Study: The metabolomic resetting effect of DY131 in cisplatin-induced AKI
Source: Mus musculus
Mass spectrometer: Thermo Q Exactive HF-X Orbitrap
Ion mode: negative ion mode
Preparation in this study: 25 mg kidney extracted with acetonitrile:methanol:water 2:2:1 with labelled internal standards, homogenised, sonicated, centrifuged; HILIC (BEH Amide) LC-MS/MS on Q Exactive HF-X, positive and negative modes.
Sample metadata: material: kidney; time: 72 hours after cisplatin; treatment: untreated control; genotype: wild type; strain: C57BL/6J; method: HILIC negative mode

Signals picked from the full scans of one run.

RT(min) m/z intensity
1.28 287.007 8.6e4
1.28 110.043 6.7e4
1.28 199.169 3.8e4
1.30 85.028 2.1e5
1.30 149.044 1.6e5
1.30 166.993 1.3e5
1.30 160.039 6.1e4
1.30 213.016 4.8e4
1.31 103.980 5.7e4
1.33 346.944 1.7e5
1.33 310.967 1.5e5
1.33 125.928 1.3e5
1.33 308.970 1.1e5
1.37 902.604 2.4e5
1.37 892.576 1.9e5
1.37 344.946 1.2e5
1.37 348.940 8.0e4
1.37 257.077 5.8e4
1.37 326.187 5.0e4
1.39 103.002 7.0e4
1.40 289.067 5.5e4
1.43 278.106 4.8e4
1.46 892.608 2.3e5
1.46 877.614 8.5e4
1.46 97.039 8.0e4
1.46 874.594 7.7e4
1.48 451.089 6.7e4
1.48 822.565 5.4e4
1.48 93.008 5.1e4
1.49 109.941 6.4e4
1.49 153.066 5.3e4
1.49 181.086 3.2e4
1.52 792.579 1.1e5
1.54 852.602 1.7e5
1.54 107.035 5.5e4
1.54 206.154 3.7e4
1.54 228.990 3.7e4
1.55 160.039 3.7e4
1.58 296.081 2.1e5
1.58 179.055 1.2e5
1.58 407.064 1.2e5
1.58 152.985 8.5e4
1.58 277.059 8.0e4
1.58 211.046 4.2e4
1.60 178.050 2.4e5
1.60 131.993 1.3e5
1.60 327.180 1.2e5
1.60 127.014 6.7e4
1.60 185.154 6.3e4
1.60 339.199 5.2e4
1.60 227.996 4.0e4
1.60 510.291 3.4e4
1.60 409.273 3.0e4
1.61 303.232 2.2e5
1.61 237.061 2.0e5
1.61 121.991 2.0e5
1.61 742.538 1.9e5
1.61 128.034 1.7e5
1.61 293.175 1.2e5
1.61 838.560 9.9e4
1.61 187.133 7.2e4
1.61 199.169 7.2e4
1.61 227.201 7.0e4
1.61 162.019 5.8e4
1.61 183.102 4.9e4
1.61 186.076 4.1e4
1.63 760.494 2.2e5
1.63 144.029 1.1e5
1.63 557.287 1.1e5
1.63 253.217 9.4e4
1.63 531.272 8.2e4
1.63 245.140 7.3e4
1.63 870.615 6.1e4
1.63 351.057 5.9e4
1.63 92.024 5.2e4
1.64 175.023 2.1e5
1.64 251.016 8.3e4
1.64 278.986 4.1e4
1.66 509.289 1.4e5
1.66 199.060 7.2e4
1.66 209.045 6.3e4
1.66 720.498 5.5e4
1.66 326.187 5.2e4
1.66 221.154 4.9e4
1.66 90.026 3.6e4
1.67 213.016 8.7e4
1.69 75.007 2.4e5
1.69 507.271 1.3e5
1.69 258.153 5.2e4
1.71 191.019 1.0e5
1.72 239.999 3.0e4
1.72 185.081 3.0e4
1.74 824.577 4.9e4
1.74 130.930 3.6e4
1.74 194.012 2.3e4
1.75 257.175 2.3e5
1.75 874.596 3.6e4
1.75 253.032 3.2e4
1.77 329.030 8.7e4
1.77 207.050 6.5e4
1.77 239.077 4.2e4
1.77 240.160 3.3e4
1.80 103.980 6.1e4
1.80 228.990 2.9e4
1.83 331.078 4.6e4
1.83 158.910 3.8e4
1.83 193.008 3.7e4
1.83 313.085 3.1e4
1.84 110.024 4.7e4
1.87 164.020 2.1e5
1.87 94.029 9.2e4
1.87 760.493 9.1e4
1.87 170.996 5.8e4
1.87 279.101 5.4e4
1.87 91.029 3.7e4
1.89 184.060 1.2e5
1.89 771.515 6.1e4
1.89 263.043 4.5e4
1.89 290.062 3.4e4
1.89 185.081 2.9e4
1.90 187.037 1.4e5
1.92 97.039 7.6e4
1.92 219.175 2.8e4
1.92 215.014 2.1e4
1.93 179.093 1.4e5
1.93 838.559 1.1e5
1.93 437.074 1.0e5
1.93 133.049 9.0e4
1.93 207.024 8.5e4
1.95 213.112 5.4e4
1.96 156.000 6.2e4
1.96 211.133 4.7e4
1.96 72.008 4.1e4
1.98 768.544 1.8e5
1.98 822.565 5.4e4
1.98 162.041 3.6e4
1.98 208.013 2.7e4
1.99 142.050 5.9e4
1.99 724.523 5.2e4
1.99 107.049 4.0e4
1.99 91.029 2.9e4
2.01 195.086 5.4e4
2.01 234.033 2.8e4
2.02 165.054 2.2e5
2.02 160.910 3.2e4
2.02 183.004 2.6e4
2.05 149.968 1.0e5
2.05 826.594 5.6e4
2.07 105.978 1.9e5
2.07 230.121 8.5e4
2.07 215.013 2.2e4
2.08 228.990 4.1e4
2.10 241.011 6.2e4
2.10 284.267 3.2e4
2.11 250.144 4.6e4
2.11 233.154 3.1e4
2.11 469.099 3.0e4
2.13 109.941 6.8e4
2.13 228.009 3.3e4
2.14 209.045 3.8e4
2.16 845.610 1.7e5
2.16 838.559 8.3e4
2.16 208.027 7.5e4
2.16 218.068 2.9e4
2.17 85.003 2.0e5
2.19 172.035 2.4e5
2.19 294.207 5.1e4
2.19 192.052 4.5e4
2.20 93.972 2.4e5
2.20 215.041 1.5e5
2.20 135.044 9.6e4
2.22 209.066 4.5e4
2.22 476.278 2.5e4
2.23 173.117 8.9e4
2.25 204.069 1.8e5
2.25 741.525 1.1e5
2.25 249.062 9.0e4
2.27 843.594 2.1e5
2.27 80.964 1.5e5
2.27 86.784 8.9e4
2.27 293.051 4.5e4
2.27 227.201 3.4e4
2.28 483.116 9.5e4
2.28 261.025 5.0e4
2.28 170.081 2.9e4
2.30 225.149 8.4e4
2.30 279.035 7.2e4
2.30 187.097 4.0e4
2.31 278.051 1.7e5
2.31 265.056 1.1e5
2.31 846.621 9.4e4
2.31 169.011 5.0e4
2.33 86.024 1.1e5
2.33 261.007 5.8e4
2.33 189.003 3.6e4
2.34 743.543 1.1e5
2.34 312.171 6.2e4
2.34 760.489 5.1e4
2.34 160.910 2.7e4
2.36 130.013 1.0e5
